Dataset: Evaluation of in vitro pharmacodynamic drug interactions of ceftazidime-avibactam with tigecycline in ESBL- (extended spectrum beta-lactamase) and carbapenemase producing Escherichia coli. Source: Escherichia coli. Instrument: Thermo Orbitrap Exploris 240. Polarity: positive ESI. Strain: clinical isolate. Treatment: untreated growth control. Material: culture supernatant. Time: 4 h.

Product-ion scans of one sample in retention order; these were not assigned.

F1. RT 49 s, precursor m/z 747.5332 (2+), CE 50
* 863.0344  105
* 418.2322  118
* 309.4062  101
* 228.4281  1000
* 228.3962  281
* 190.3059  98
* 177.1119  113

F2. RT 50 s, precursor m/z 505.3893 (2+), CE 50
* 756.1778  122
* 679.9599  132
* 388.6709  120
* 228.4112  1000
* 182.4883  113
* 159.2795  115
* 133.0862  193

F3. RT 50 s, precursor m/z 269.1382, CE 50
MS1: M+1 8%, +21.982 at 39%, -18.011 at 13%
* 135.0805  556
* 110.0711  478
* 107.0855  707
* 105.0700  664
* 93.0703  303
* 91.0539  501
* 86.0966  1000
* 79.0542  550
* 72.0807  715
* 69.0698  344
* 67.0542  384
* 55.0542  531

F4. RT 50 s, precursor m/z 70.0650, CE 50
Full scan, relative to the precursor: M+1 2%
* 70.0650  1000
* 43.0542  12

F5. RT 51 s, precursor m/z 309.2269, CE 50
* 303.7049  603
* 216.2475  545
* 116.9223  635
* 96.0445  1000
* 72.0808  781
* 70.0653  664
* 69.0698  695
* 67.0541  681
* 59.0490  604

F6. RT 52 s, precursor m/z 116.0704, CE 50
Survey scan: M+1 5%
* 116.0705  203
* 70.0650  1000

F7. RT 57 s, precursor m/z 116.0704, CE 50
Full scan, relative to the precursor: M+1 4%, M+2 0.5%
* 116.0705  211
* 70.0650  1000

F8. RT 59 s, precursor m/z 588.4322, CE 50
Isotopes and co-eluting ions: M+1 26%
* 120.0810  177
* 86.0961  1000
* 72.0806  203
* 70.0649  768

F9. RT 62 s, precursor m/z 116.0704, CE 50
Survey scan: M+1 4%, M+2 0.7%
* 116.0705  205
* 70.0650  1000

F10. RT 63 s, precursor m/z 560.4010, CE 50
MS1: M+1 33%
* 221.2531  348
* 171.1488  629
* 86.0965  620
* 72.0809  959
* 70.0650  1000

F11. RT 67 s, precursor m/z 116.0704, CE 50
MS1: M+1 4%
* 116.0705  196
* 70.0650  1000

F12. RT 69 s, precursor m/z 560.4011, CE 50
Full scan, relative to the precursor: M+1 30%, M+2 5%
* 557.2790  436
* 466.1283  393
* 306.8408  396
* 86.0958  364
* 72.0805  1000
* 70.0650  883

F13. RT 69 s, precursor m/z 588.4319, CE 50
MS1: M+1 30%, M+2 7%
* 447.5588  64
* 228.4398  156
* 228.4092  1000
* 169.1319  52
* 86.0963  110
* 70.0652  118

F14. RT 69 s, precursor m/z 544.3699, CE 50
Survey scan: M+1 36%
* 518.5592  246
* 266.7749  232
* 72.0807  213
* 70.0651  1000

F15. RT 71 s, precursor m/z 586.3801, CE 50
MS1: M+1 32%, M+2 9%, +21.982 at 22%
* 278.6785  129
* 228.4384  347
* 228.4061  1000
* 86.0963  713

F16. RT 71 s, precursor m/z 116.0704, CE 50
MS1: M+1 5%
* 116.0705  234
* 70.0650  1000

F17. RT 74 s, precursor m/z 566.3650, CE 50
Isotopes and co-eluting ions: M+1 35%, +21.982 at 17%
* 557.4337  919
* 554.5213  883
* 499.3412  999
* 210.0266  1000

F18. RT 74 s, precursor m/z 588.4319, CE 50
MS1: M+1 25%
* 228.4222  1000
* 151.4917  158
* 89.1456  182
* 86.0967  280

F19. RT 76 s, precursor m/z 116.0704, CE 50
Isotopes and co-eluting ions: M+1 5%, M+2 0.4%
* 116.0704  222
* 70.0650  1000

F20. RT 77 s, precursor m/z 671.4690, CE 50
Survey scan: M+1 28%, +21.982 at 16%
* 277.1032  543
* 197.1288  631
* 169.1341  1000
* 86.0967  729

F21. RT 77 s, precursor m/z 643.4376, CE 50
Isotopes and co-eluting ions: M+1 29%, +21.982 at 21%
* 204.1998  295
* 121.0580  222
* 113.0488  235
* 70.0651  1000

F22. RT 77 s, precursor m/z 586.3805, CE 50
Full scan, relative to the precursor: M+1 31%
* 431.5853  228
* 228.4169  1000
* 223.6477  212
* 146.4225  221
* 86.0965  885
* 79.0663  197
* 78.4444  192
* 61.9240  205

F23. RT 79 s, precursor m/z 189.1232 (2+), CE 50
* 228.4262  973
* 150.2210  232
* 86.7719  197
* 86.0964  1000
* 72.0807  556

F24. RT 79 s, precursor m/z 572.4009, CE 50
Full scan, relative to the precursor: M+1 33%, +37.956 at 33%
* 228.4261  1000
* 151.6932  162
* 132.1927  151
* 110.1940  173
* 82.3513  147
* 70.0652  393
* 64.9585  152

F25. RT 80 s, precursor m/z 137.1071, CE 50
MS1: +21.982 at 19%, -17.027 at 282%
* 137.1071  1000
* 137.0711  67

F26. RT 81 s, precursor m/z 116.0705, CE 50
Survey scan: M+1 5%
* 116.0705  221
* 70.0650  1000

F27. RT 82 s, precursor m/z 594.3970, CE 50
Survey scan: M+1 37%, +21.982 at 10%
* 279.2907  116
* 228.4288  1000
* 228.3982  298
* 174.0963  115
* 160.7083  131
* 102.8377  104
* 81.3479  112

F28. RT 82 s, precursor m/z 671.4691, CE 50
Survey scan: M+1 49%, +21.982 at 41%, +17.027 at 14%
* 665.4793  1000
* 486.4868  802
* 356.3429  782
* 141.0669  846

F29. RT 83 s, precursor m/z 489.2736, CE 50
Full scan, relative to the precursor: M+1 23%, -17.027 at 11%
* 228.0636  265
* 107.0194  281
* 86.0964  607
* 81.0826  305
* 70.0650  1000

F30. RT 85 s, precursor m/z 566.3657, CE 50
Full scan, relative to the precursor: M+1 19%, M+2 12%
* 248.3490  194
* 228.4287  1000
* 228.3923  363
* 228.3737  279
* 228.3117  203
* 137.7102  204
* 72.6660  214

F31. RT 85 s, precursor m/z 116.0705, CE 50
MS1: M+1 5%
* 116.0705  234
* 70.0650  1000

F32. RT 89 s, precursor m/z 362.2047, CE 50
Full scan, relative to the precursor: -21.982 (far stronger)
* 362.2079  968
* 265.7563  688
* 249.1213  1000
* 144.1337  673
* 72.9657  532

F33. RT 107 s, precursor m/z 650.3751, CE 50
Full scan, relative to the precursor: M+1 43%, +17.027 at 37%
* 245.1857  100
* 105.0827  80
* 102.1333  74
* 86.0962  1000

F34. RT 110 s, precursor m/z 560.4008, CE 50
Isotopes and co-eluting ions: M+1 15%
* 362.1560  646
* 318.1176  565
* 121.1205  568
* 102.0546  606
* 86.0969  749
* 72.0808  806
* 70.0650  1000
* 66.9072  522

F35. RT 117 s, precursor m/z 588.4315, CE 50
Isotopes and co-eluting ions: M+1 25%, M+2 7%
* 538.7382  370
* 460.1317  387
* 329.0718  365
* 210.2640  322
* 86.0968  895
* 70.0650  1000

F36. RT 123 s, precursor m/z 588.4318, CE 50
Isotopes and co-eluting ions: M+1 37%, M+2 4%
* 199.1798  279
* 181.7952  181
* 86.0962  1000
* 72.0811  230

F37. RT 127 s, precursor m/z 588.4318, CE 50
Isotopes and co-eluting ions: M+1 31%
* 315.2560  163
* 199.1803  184
* 86.0964  1000
* 70.0653  292

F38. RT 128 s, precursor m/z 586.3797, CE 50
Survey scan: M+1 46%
* 228.4574  507
* 228.4070  1000
* 228.3512  134
* 145.3704  162
* 130.7510  143
* 116.3236  155
* 110.8058  142
* 94.7707  153
* 86.1603  151
* 86.0963  402

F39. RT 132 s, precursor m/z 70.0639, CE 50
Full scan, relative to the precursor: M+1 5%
* 70.0650  1000
* 68.0494  10
* 43.0541  12

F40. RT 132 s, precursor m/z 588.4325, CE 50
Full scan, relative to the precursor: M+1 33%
* 243.7994  425
* 149.9351  431
* 97.0078  381
* 86.0964  681
* 70.0652  1000

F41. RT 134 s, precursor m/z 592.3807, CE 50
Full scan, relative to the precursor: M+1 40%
* 522.3741  125
* 516.4545  140
* 228.4174  1000
* 95.2351  116
* 94.5191  115
* 70.0653  233
* 68.4514  143

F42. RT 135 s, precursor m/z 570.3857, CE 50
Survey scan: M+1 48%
* 454.4836  316
* 295.8921  259
* 110.0713  374
* 86.0964  976
* 72.0807  499
* 70.0650  1000

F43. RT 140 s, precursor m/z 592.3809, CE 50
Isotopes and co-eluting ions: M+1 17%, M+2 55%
* 431.9346  105
* 246.3980  96
* 228.4169  1000
* 192.7561  79
* 70.0655  84
* 64.3911  86

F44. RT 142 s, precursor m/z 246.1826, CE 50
* 133.1054  19
* 132.1019  18
* 87.0995  667
* 86.0963  1000
* 84.0802  10
* 70.0732  23
* 69.0697  26

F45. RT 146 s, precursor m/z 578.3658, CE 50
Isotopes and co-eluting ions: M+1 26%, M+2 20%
* 167.0576  668
* 86.0967  723
* 70.0651  1000
* 62.9516  873

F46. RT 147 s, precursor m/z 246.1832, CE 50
* 133.1051  21
* 132.1016  25
* 87.0995  640
* 86.0963  1000
* 69.0698  18

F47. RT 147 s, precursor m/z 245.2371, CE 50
* 228.4286  43
* 228.3968  12
* 132.1018  28
* 86.0963  1000
* 69.0697  19

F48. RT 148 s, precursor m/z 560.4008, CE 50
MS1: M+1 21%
* 196.0358  356
* 129.1275  370
* 114.8384  384
* 86.0964  828
* 72.0808  1000
* 70.0650  918
* 65.0325  390

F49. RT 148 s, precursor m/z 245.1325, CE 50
* 132.1017  29
* 86.0962  1000
* 69.0697  19

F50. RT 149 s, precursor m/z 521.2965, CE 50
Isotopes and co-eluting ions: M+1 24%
* 297.8621  182
* 283.1799  199
* 228.4859  179
* 228.4269  1000
* 228.3821  413
* 140.8562  184
* 95.2815  211
* 92.8475  181
* 66.1724  169
* 55.5089  199

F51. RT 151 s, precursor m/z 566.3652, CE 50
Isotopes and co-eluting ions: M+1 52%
* 357.6991  168
* 336.6492  164
* 228.4363  243
* 228.4059  1000
* 194.9889  170
* 70.0647  174

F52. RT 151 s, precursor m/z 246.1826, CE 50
* 133.1053  16
* 132.1022  20
* 87.0996  636
* 86.0964  1000
* 70.0732  33
* 69.0698  46

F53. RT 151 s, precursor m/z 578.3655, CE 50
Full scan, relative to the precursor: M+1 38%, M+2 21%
* 250.5085  525
* 228.4289  1000
* 144.6836  558
* 81.4388  529
* 76.5039  507
* 70.0651  774

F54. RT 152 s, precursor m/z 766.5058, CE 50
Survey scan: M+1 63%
* 256.2722  145
* 228.4243  1000
* 184.3402  159
* 183.1496  137
* 96.3284  151
* 86.0965  196

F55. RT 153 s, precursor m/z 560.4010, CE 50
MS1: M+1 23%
* 513.9079  353
* 188.7715  323
* 149.9741  387
* 86.0964  538
* 77.9562  322
* 72.0809  740
* 70.0650  1000

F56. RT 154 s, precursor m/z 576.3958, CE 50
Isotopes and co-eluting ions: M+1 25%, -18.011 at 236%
* 556.5499  858
* 222.1769  722
* 90.1269  775
* 86.0961  1000

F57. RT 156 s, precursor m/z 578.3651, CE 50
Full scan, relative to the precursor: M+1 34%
* 501.7200  693
* 462.9805  666
* 310.2701  634
* 168.1896  721
* 128.1431  590
* 120.0825  631
* 92.8847  584
* 70.0651  1000

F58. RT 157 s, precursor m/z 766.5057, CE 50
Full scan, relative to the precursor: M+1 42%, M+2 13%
* 680.2319  543
* 326.2076  1000
* 229.1552  669
* 86.0966  809

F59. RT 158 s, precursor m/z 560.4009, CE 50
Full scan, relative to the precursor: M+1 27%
* 228.4341  989
* 228.4020  1000
* 109.4518  278
* 86.0965  487
* 73.1257  273
* 72.0806  622
* 70.0651  855
* 63.6356  301

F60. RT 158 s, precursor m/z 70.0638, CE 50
* 70.0650  1000
* 43.0542  13
* 41.0384  5

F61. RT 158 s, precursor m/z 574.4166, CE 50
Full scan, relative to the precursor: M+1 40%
* 239.9918  395
* 155.1673  395
* 151.9607  419
* 120.9995  493
* 86.0965  1000
* 72.0804  491

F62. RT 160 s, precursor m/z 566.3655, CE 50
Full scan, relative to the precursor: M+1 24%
* 334.4651  172
* 228.4532  345
* 228.4071  1000
* 228.3536  233
* 129.2278  155
* 114.3364  157

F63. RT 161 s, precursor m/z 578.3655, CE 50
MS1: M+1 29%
* 566.4334  529
* 402.8605  440
* 160.1812  539
* 86.0964  590
* 72.0808  597
* 70.0648  1000

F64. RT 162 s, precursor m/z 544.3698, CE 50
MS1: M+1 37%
* 426.1811  119
* 229.1552  185
* 86.0964  607
* 70.0650  1000

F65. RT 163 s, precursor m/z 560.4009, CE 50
* 262.9305  337
* 114.1399  311
* 86.0963  350
* 72.0809  766
* 70.0652  1000

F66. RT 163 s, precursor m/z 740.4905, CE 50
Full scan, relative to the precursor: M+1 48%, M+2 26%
* 228.4259  1000
* 224.5413  140
* 197.1282  317
* 180.2662  138
* 169.1332  750
* 147.3909  185
* 116.9670  147
* 84.6297  183

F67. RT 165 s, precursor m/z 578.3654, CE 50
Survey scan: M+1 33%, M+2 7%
* 479.4868  352
* 396.4553  341
* 362.2527  360
* 86.0966  1000
* 82.8994  324
* 70.0652  554

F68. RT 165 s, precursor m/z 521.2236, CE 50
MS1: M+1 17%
* 467.2188  130
* 303.5778  93
* 228.4330  1000
* 228.4008  904
* 126.4781  110
* 113.6849  101
* 105.2129  112
* 88.8972  105
* 72.5101  103
* 63.7654  103

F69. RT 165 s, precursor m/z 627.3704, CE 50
* 228.4176  1000
* 183.1481  196
* 133.5570  185
* 123.6295  178
* 81.3204  227
* 75.1407  167
* 70.0648  352

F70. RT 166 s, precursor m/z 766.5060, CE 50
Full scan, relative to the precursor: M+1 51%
* 610.9151  1000
* 182.8849  990
* 155.9010  912
* 82.9423  938

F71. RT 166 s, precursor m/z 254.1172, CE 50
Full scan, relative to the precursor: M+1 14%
* 254.1177  1000
* 236.1063  24
* 226.1235  32
* 210.1286  33
* 209.1260  43
* 208.1121  26
* 195.1127  19
* 182.0974  29
* 124.1129  18
* 111.0750  35
* 110.0713  51
* 70.0650  42

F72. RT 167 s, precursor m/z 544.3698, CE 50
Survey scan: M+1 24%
* 229.1554  235
* 86.0961  251
* 72.0807  129
* 70.0650  1000

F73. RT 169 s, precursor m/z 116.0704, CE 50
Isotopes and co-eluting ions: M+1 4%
* 116.0705  219
* 70.0650  1000

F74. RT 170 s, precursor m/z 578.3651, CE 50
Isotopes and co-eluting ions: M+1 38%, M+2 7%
* 265.1217  349
* 208.7967  283
* 120.0802  328
* 86.0966  1000
* 70.0651  430

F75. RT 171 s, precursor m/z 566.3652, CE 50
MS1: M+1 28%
* 400.8204  148
* 228.4569  318
* 228.4100  1000
* 228.3571  150
* 172.9433  150
* 143.3853  139
* 140.5988  139
* 119.2234  150
* 102.0980  149
* 61.8540  161

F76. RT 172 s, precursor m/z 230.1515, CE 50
* 117.0742  11
* 116.0707  12
* 87.0996  15
* 86.0965  38
* 72.0806  24
* 71.0683  497
* 70.0650  1000

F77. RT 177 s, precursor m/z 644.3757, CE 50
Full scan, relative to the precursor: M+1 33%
* 251.9007  319
* 251.1520  498
* 127.0690  272
* 110.0714  635
* 109.0791  260
* 90.8667  336
* 70.0652  1000

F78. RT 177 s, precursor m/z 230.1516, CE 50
* 116.0710  15
* 87.0995  17
* 86.0963  40
* 72.0807  28
* 71.0683  520
* 70.0650  1000

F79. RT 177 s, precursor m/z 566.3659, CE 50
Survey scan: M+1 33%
* 334.4685  135
* 228.4815  152
* 228.4209  1000
* 228.3789  226
* 165.2450  128
* 119.7064  149
* 105.0052  151
* 92.0279  123

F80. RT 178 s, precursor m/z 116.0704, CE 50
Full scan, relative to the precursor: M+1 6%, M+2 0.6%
* 116.0705  211
* 70.0650  1000

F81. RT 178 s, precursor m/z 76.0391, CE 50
* 76.0392  1000
* 57.3784  444
* 52.0310  677
* 51.2072  543

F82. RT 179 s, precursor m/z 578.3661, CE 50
* 541.2673  178
* 229.1561  175
* 228.4798  154
* 228.4263  1000
* 228.3789  330
* 228.3317  182
* 219.5565  170
* 70.0649  797

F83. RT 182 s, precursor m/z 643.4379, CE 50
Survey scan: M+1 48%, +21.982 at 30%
* 183.1501  293
* 169.2166  296
* 101.0889  320
* 70.0653  1000

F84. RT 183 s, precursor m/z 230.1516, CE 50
* 184.1528  10
* 117.0742  10
* 116.0708  18
* 87.0997  14
* 86.0964  37
* 72.0805  22
* 71.0683  539
* 70.0650  1000

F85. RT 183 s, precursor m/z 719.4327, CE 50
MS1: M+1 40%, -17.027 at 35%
* 400.2742  341
* 229.1556  1000
* 136.0758  623
* 92.1093  403

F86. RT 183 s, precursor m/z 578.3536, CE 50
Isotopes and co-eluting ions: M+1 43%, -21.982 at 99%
* 566.2886  191
* 229.1555  228
* 88.9687  169
* 70.0650  1000

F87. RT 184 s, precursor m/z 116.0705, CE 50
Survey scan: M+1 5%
* 116.0705  215
* 70.0650  1000

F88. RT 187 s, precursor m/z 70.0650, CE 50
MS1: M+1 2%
* 70.0650  1000
* 43.0541  11

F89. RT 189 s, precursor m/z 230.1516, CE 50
* 117.0743  11
* 116.0704  15
* 87.0996  17
* 86.0963  38
* 72.0806  20
* 71.0683  516
* 70.0650  1000

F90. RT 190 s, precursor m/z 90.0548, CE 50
* 90.0550  38
* 44.0494  1000

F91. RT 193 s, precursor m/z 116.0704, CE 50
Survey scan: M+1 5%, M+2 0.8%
* 116.0705  217
* 70.0650  1000
